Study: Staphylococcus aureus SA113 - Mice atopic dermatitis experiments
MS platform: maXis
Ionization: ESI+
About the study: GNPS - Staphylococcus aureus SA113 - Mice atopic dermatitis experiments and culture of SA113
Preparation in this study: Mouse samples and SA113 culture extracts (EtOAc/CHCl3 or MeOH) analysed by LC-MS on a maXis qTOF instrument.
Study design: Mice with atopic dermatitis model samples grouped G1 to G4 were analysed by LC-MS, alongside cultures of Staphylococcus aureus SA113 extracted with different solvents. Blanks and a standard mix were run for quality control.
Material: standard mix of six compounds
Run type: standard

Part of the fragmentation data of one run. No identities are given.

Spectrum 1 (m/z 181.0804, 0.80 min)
181.084 / 999
159.975 / 184
112.970 / 168
152.957 / 159
123.040 / 51

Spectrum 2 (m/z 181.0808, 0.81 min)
181.084 / 999
157.992 / 118
123.043 / 116
125.055 / 105
159.977 / 94
141.964 / 92
116.986 / 46

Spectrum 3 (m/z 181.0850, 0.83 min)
181.083 / 999
159.972 / 485
123.040 / 239
121.023 / 133
121.088 / 122
95.976 / 110
123.084 / 110
163.127 / 110
158.969 / 80
111.119 / 28

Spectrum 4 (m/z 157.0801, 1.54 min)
141.081 / 999
111.080 / 847
124.982 / 847
85.026 / 763
125.010 / 527

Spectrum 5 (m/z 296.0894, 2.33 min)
296.091 / 999
236.074 / 141
268.057 / 84
200.076 / 58
279.186 / 28
237.118 / 27
239.096 / 25
269.068 / 24
292.719 / 23
241.074 / 19
243.173 / 17
210.117 / 13
237.079 / 12
221.830 / 10
229.109 / 10

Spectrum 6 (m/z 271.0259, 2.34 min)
156.015 / 999
155.990 / 366
108.046 / 278
269.176 / 193
269.135 / 186
109.053 / 137
193.120 / 133
211.102 / 126
92.049 / 112
254.005 / 108
101.062 / 92
116.026 / 90
123.032 / 87
158.009 / 83
163.072 / 69
249.007 / 63

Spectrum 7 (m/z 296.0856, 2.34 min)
236.071 / 999
240.069 / 440
268.061 / 420
239.239 / 383
257.246 / 343
95.086 / 249
165.157 / 232
237.073 / 220
277.226 / 220
161.027 / 216
237.112 / 208
169.061 / 200
200.067 / 196
237.052 / 196
207.023 / 188
235.974 / 175
249.114 / 151
240.140 / 147
238.014 / 118
240.172 / 53

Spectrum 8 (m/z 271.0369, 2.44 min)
156.012 / 999
108.044 / 277
92.049 / 144
157.012 / 43

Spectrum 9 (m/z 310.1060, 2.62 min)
310.106 / 999
238.090 / 294
282.075 / 178
210.055 / 102
210.087 / 83
239.094 / 52
165.066 / 45
216.178 / 38
308.091 / 36
181.078 / 34
290.011 / 31
123.040 / 30
156.012 / 30
141.161 / 30
171.102 / 27
288.931 / 21
211.038 / 21
182.065 / 19

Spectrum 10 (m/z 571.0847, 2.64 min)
301.074 / 999
293.013 / 229
302.076 / 131
303.074 / 76
295.117 / 66

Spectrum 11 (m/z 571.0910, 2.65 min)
301.073 / 999
293.013 / 174
302.075 / 164
303.065 / 47

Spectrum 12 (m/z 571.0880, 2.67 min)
301.072 / 999
302.074 / 244
293.013 / 228
303.071 / 98
295.122 / 55

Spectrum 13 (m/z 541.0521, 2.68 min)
271.032 / 999
156.011 / 353
272.035 / 320
271.114 / 168
273.036 / 99
253.158 / 64
258.946 / 57
433.941 / 55
129.966 / 51
277.934 / 48
156.988 / 46
181.086 / 42
233.085 / 42
270.153 / 40

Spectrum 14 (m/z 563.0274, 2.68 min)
293.015 / 999
317.039 / 130
295.011 / 116
301.066 / 92
163.079 / 59
271.037 / 57
295.154 / 55
111.118 / 54
283.117 / 54
295.112 / 53
295.048 / 46
345.003 / 45

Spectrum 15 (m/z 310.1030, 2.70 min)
310.108 / 999
282.074 / 183
238.086 / 122
210.054 / 53
283.081 / 23
210.092 / 20
239.084 / 20
182.063 / 18
236.076 / 13
180.082 / 9
108.907 / 8
292.273 / 8
194.066 / 7

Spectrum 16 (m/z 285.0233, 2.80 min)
285.021 / 999
156.011 / 557
108.045 / 79
157.016 / 41
92.050 / 28

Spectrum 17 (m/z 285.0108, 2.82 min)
156.012 / 999
108.042 / 110
92.051 / 108
157.015 / 67
158.012 / 61

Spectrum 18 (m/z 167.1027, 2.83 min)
167.105 / 999
102.967 / 93
123.078 / 62
145.001 / 62
84.963 / 54
95.084 / 30

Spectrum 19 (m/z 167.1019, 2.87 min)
149.059 / 999
125.986 / 803
123.118 / 229

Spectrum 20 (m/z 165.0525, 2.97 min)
165.056 / 999
147.043 / 192

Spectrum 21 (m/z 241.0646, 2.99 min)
85.090 / 999
181.089 / 890
135.118 / 750
109.068 / 734
182.099 / 703
194.088 / 687
239.100 / 578
181.044 / 531
224.129 / 515

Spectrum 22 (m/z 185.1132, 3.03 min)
185.116 / 999
163.117 / 170
93.038 / 56
181.120 / 55
170.067 / 47
167.135 / 35
97.104 / 25

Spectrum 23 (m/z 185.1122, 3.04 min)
185.115 / 999
163.118 / 223
82.029 / 56
143.992 / 50
139.082 / 45
111.044 / 43
161.973 / 40
99.062 / 32
121.064 / 32
143.062 / 29

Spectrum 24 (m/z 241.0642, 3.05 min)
241.065 / 999
181.047 / 298
159.063 / 114
213.103 / 79
200.978 / 75
174.109 / 72
139.887 / 50
216.966 / 41
185.049 / 37

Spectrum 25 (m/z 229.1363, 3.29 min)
141.095 / 999
197.116 / 894
193.158 / 850
109.057 / 716
213.071 / 716
211.127 / 656
109.105 / 611
212.133 / 596
185.099 / 567
171.103 / 537
98.986 / 507
204.986 / 417
213.109 / 238

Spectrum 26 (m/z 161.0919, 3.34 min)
143.087 / 999
133.062 / 734
97.996 / 455
139.925 / 329

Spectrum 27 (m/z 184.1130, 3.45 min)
184.113 / 999
161.103 / 493
81.074 / 226
153.032 / 209
165.098 / 209
159.973 / 194
167.066 / 179
165.058 / 172
163.117 / 168
167.109 / 157
179.116 / 146
156.143 / 144
141.089 / 129
141.965 / 129
141.060 / 127
106.944 / 125
113.964 / 118
81.058 / 116
147.079 / 112
150.953 / 112
180.017 / 110
160.976 / 97

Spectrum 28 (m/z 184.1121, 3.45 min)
161.098 / 999
184.112 / 561
81.072 / 235
165.091 / 208
123.074 / 177
115.072 / 172
162.011 / 172
162.077 / 169
161.966 / 162
123.090 / 123
125.057 / 119
127.075 / 119
137.100 / 119
149.979 / 119
180.099 / 116
125.987 / 99
175.021 / 97
123.050 / 94
144.095 / 94
125.077 / 87
159.977 / 87
127.092 / 85

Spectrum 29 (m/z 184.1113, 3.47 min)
184.113 / 999
161.100 / 299
159.970 / 157
165.092 / 129
101.041 / 104
181.126 / 96
140.960 / 76
97.972 / 70
90.950 / 69
143.098 / 69
95.015 / 68
163.119 / 62
123.048 / 61
147.119 / 61
179.109 / 61
141.953 / 58
143.074 / 57
162.110 / 50
155.070 / 48
161.959 / 47
180.016 / 44
155.110 / 36

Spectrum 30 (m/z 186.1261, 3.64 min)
163.114 / 999
186.130 / 514
181.128 / 238
127.097 / 116
97.065 / 101
164.116 / 89
93.071 / 85
182.148 / 84
163.083 / 83
109.064 / 80
128.986 / 75
75.026 / 67
117.064 / 67
163.008 / 65
179.975 / 65
167.080 / 63
107.088 / 56
164.970 / 49

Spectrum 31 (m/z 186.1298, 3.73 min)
186.129 / 999
163.117 / 747
164.110 / 184
181.121 / 175
109.059 / 130
127.099 / 116
99.062 / 113
145.078 / 98
145.108 / 89
145.955 / 82
107.049 / 77
165.058 / 77
183.021 / 66
141.083 / 61
181.979 / 55
117.973 / 39

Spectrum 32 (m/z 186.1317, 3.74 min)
163.116 / 999
186.131 / 674
181.130 / 387
145.107 / 253
164.120 / 225
135.083 / 166
158.132 / 134
75.023 / 130
168.117 / 130
169.083 / 130
167.079 / 106
163.077 / 102
100.076 / 96
127.098 / 96
167.107 / 91
168.073 / 91
142.084 / 81
123.081 / 77
140.999 / 60

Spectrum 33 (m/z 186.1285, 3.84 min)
163.117 / 999
186.130 / 561
127.099 / 256
145.107 / 252
82.986 / 150
167.111 / 143
181.111 / 134
146.107 / 115
168.076 / 104
116.925 / 88
127.074 / 88
141.092 / 83
164.117 / 79
161.976 / 77
113.060 / 75
169.099 / 57
161.100 / 52
161.917 / 44

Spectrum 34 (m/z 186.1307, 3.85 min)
163.116 / 999
186.133 / 650
181.130 / 210
145.104 / 141
127.076 / 125
145.092 / 121
123.120 / 101
97.062 / 89
144.094 / 88
150.941 / 86
182.128 / 77
139.079 / 76
107.058 / 65
148.969 / 60
160.973 / 60
163.942 / 58
164.108 / 55
167.054 / 50
170.088 / 49
169.099 / 48
139.116 / 43

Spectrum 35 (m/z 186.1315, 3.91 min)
163.119 / 999
181.125 / 440
186.132 / 370
127.097 / 255
145.104 / 253
164.112 / 195
109.095 / 103
181.097 / 92
109.073 / 66
89.040 / 63
99.064 / 59

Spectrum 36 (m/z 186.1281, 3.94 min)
163.115 / 999
186.132 / 651
181.125 / 290
145.105 / 172
127.090 / 97
164.113 / 80
95.021 / 46
143.088 / 46

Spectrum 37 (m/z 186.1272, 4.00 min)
163.115 / 999
186.131 / 386
181.125 / 151
127.096 / 120
164.117 / 114
145.103 / 72
167.148 / 51
97.065 / 50
128.087 / 44

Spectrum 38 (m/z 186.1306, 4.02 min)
163.115 / 999
186.131 / 868
145.105 / 325
181.127 / 269
164.121 / 98
77.007 / 78
169.124 / 51
97.047 / 50
161.096 / 50
182.135 / 50
139.076 / 47
133.961 / 47
171.091 / 47
111.080 / 45
146.114 / 45
125.093 / 44
183.035 / 40

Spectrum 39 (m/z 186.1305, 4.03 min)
186.131 / 999
163.114 / 639
145.104 / 262
127.093 / 156
164.123 / 142
181.126 / 115
107.053 / 77
163.086 / 69
167.151 / 67
169.157 / 45
147.087 / 41
158.111 / 38
146.006 / 33
169.118 / 33
181.087 / 31
181.061 / 30
79.019 / 28
145.069 / 28
121.067 / 27

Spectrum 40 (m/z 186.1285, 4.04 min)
186.132 / 999
163.115 / 931
164.116 / 200
145.107 / 75
93.037 / 67
181.128 / 58
181.107 / 50
163.056 / 47
169.085 / 47
167.108 / 42
146.111 / 40
127.102 / 38
169.020 / 38
141.089 / 37

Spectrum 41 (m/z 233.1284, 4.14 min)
233.131 / 999
91.058 / 115
202.084 / 105
191.089 / 102
179.081 / 94
175.100 / 84
217.138 / 82
219.111 / 80
231.081 / 79
92.046 / 74
92.053 / 74
192.088 / 68
206.112 / 63
209.115 / 63
189.079 / 56
216.178 / 56
199.134 / 53
117.071 / 51
178.079 / 43
205.083 / 41
96.057 / 21
204.092 / 21

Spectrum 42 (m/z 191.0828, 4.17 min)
191.086 / 999
189.066 / 232
105.958 / 133

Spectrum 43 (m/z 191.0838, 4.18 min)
191.086 / 999
189.070 / 62

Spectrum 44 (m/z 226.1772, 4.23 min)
226.178 / 999
173.129 / 341
163.141 / 279
180.171 / 254
209.101 / 198
123.081 / 188
169.082 / 146
181.164 / 146
167.111 / 139
207.130 / 129
211.013 / 129

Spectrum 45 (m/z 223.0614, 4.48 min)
207.032 / 999
209.013 / 474
171.036 / 439
163.037 / 388
199.987 / 359
191.002 / 345
182.996 / 338
183.061 / 338
183.082 / 295
189.012 / 244
205.091 / 173
192.991 / 108

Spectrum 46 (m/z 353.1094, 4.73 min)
251.077 / 999
353.111 / 616
195.013 / 571
167.995 / 493
209.026 / 448
177.001 / 387
223.039 / 307
222.994 / 300
233.009 / 267
242.076 / 235
287.044 / 235
269.030 / 229
149.025 / 228
196.022 / 224
251.027 / 213
189.025 / 211
225.039 / 210
186.001 / 191
178.058 / 173
205.029 / 170
186.016 / 150
189.127 / 128

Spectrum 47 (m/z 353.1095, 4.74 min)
251.078 / 999
269.030 / 453
195.014 / 406
186.008 / 340
223.048 / 219
177.001 / 202
225.044 / 187
351.211 / 185
243.051 / 177
251.026 / 170
242.065 / 165
241.008 / 148
353.107 / 141
204.984 / 139
191.016 / 136
178.060 / 115
205.030 / 115
237.066 / 109
325.130 / 107
204.022 / 100
186.079 / 97
232.057 / 97

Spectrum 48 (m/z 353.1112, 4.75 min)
251.072 / 999
269.029 / 737
167.999 / 524
189.027 / 509
242.072 / 425
251.023 / 422
149.030 / 372
250.992 / 353
351.140 / 323
204.024 / 319
241.005 / 315
252.093 / 292
186.011 / 277
265.110 / 254
177.001 / 247
223.003 / 247
209.031 / 243
195.002 / 235
204.983 / 232
237.217 / 228
176.065 / 216
95.086 / 213

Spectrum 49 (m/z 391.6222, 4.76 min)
268.097 / 999
269.102 / 194
253.055 / 118
149.030 / 96
208.053 / 86
286.033 / 85
184.107 / 83
168.104 / 70
177.167 / 67
374.094 / 66
300.323 / 59
390.019 / 59
170.098 / 52
133.074 / 50
358.098 / 50
312.089 / 43
373.037 / 42

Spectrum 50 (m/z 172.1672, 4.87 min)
155.113 / 999
101.022 / 923
139.025 / 772
129.073 / 709
97.100 / 683
93.074 / 569
95.087 / 481
132.008 / 354
150.006 / 228

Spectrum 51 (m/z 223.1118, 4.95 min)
177.055 / 999
149.024 / 268
178.060 / 116

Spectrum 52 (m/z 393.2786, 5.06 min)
376.259 / 999
377.257 / 206
292.205 / 130
302.191 / 97
376.193 / 93
113.060 / 82
221.063 / 73
357.078 / 62
387.163 / 54
223.046 / 53
373.021 / 50
318.162 / 46
205.048 / 43
296.933 / 42

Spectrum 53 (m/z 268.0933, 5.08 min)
268.097 / 999
184.110 / 86
212.107 / 84
185.115 / 15
213.111 / 9
185.009 / 6
186.116 / 5

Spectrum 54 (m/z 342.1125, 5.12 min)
268.097 / 999
184.112 / 156
202.087 / 149
269.098 / 137
317.089 / 128
210.091 / 126
212.105 / 126
301.081 / 126
253.122 / 123
291.015 / 119
329.039 / 119
187.108 / 109
226.121 / 109
278.099 / 109
323.196 / 100
314.037 / 93
286.100 / 86
240.225 / 82
295.193 / 82
163.816 / 79
280.060 / 58
244.035 / 51

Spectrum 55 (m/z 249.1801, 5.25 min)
249.182 / 999
191.071 / 40

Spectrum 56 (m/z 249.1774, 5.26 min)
207.057 / 999
233.175 / 702
232.095 / 595
111.082 / 524
193.086 / 393
81.031 / 143

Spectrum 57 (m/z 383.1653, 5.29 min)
253.105 / 999
196.069 / 883
137.056 / 787
165.053 / 773
123.042 / 635
164.067 / 635
254.117 / 496
181.049 / 474
238.090 / 445
229.120 / 423
369.023 / 387
97.064 / 379
210.097 / 379
147.039 / 365
182.084 / 365
254.066 / 336
381.186 / 328
268.083 / 321
310.056 / 314
381.253 / 314
324.928 / 262
316.973 / 248

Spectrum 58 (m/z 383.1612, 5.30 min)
123.043 / 999
196.065 / 616
137.059 / 590
164.082 / 510
179.069 / 489
135.075 / 319
121.062 / 308
193.085 / 298
213.186 / 298
195.082 / 282
267.101 / 282
381.284 / 271
283.050 / 255
253.091 / 234
227.129 / 229
295.142 / 223
151.059 / 213
315.094 / 197
253.135 / 186
107.010 / 159
356.931 / 138

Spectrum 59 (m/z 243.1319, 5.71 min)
243.133 / 999
191.171 / 73
207.143 / 62
185.012 / 57
95.088 / 47
201.113 / 44
235.085 / 37
167.068 / 36
227.197 / 36

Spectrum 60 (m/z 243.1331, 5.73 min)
243.136 / 999
183.073 / 63
97.990 / 52
189.091 / 52
206.192 / 40
187.994 / 36
237.021 / 21
